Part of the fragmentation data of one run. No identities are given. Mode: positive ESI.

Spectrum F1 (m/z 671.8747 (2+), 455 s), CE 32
101.0709 394
110.0713 694
129.1022 259
132.1020 354
197.1275 211
201.1235 999
229.1176 183
243.1335 276
462.2944 393
786.0586 190
809.1051 349
809.4389 228
809.7797 199
852.1280 208

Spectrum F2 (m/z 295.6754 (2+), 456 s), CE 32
84.0446 390
102.0556 295
208.8836 353
236.8793 359
240.6655 337
250.8950 444
254.6634 306
263.6697 444
268.9050 332
277.6649 438
281.9136 330
286.6711 999
287.1733 335
295.6752 471

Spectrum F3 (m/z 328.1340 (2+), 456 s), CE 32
80.5240 46
84.0449 126
85.0287 64
86.0965 550
98.9853 42
134.6244 46
221.9548 48
282.0437 56
328.1354 999
383.0906 48
542.1776 70

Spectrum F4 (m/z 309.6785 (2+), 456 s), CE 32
69.0699 87
110.0714 215
156.0768 59
212.1409 41
246.1729 61
255.1783 403
255.6700 43
264.1827 304
278.1808 489
278.6707 76
287.1859 999
301.1829 246
309.6791 53
332.2234 40

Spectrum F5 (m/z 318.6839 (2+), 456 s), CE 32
57.2620 169
65.1999 168
95.0855 220
110.0719 630
136.0762 527
156.0768 999
202.8745 535
218.8701 526
220.8845 717
302.8105 243
304.9407 492
322.9511 454

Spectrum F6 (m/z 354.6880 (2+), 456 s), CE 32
86.0964 272
110.0712 797
136.0757 426
156.0769 485
159.0749 230
160.6325 235
167.0912 567
178.0567 275
182.0821 337
195.0873 999
227.1411 447
300.2258 280
376.1582 424
558.4206 305

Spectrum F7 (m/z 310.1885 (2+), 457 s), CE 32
69.0697 87
110.0715 219
246.1741 52
255.1786 363
255.6770 128
264.1830 236
264.6859 64
278.1805 434
278.6800 191
287.1859 971
287.6873 269
301.1826 243
301.6827 59
310.1897 999

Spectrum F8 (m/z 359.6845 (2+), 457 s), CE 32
74.0601 129
84.0444 66
86.0965 999
119.0818 149
132.1021 448
195.0761 64
230.1134 162
244.0942 43
245.0764 47
345.1416 123
474.1854 75

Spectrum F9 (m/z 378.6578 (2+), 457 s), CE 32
74.0596 59
86.0965 727
132.1023 41
241.0618 80
264.1047 40
267.0759 176
300.1032 309
322.1141 79
339.1329 162
356.6449 999
357.1478 266
378.6577 467
599.1962 112

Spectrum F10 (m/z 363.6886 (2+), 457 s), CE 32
81.0700 100
86.0965 999
110.0715 301
132.1025 224
136.0758 232
167.0928 241
178.0623 202
182.0812 104
195.0870 578
297.1870 129
315.1951 108
345.6775 179
353.0160 111
376.1597 315

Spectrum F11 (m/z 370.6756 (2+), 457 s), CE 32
56.0498 118
74.0601 999
84.0447 418
86.0964 952
119.0816 535
132.1026 387
195.0764 172
230.1143 261
331.6366 216
367.1231 125
370.6774 244
496.1631 285
511.2401 367
639.3046 164

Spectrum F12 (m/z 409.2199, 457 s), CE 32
84.0798 366
86.0951 110
100.9349 120
148.0766 169
244.1666 129
244.8122 107
262.1768 344
263.1596 170
280.1842 276
302.7828 164
346.2348 194
364.2494 999
372.7397 118
391.2124 783

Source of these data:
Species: Homo sapiens
Mass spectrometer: Thermo Q Exactive HF-X Orbitrap
Material: seminal plasma
Clinical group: normal semen quality
Birth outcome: Not-live birth
This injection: seminal quality: NSQ; chromatography: Reversed phase; Acquity UPLC HSS T3 C18 (100 x 2.1mm, 1.8um)
Study: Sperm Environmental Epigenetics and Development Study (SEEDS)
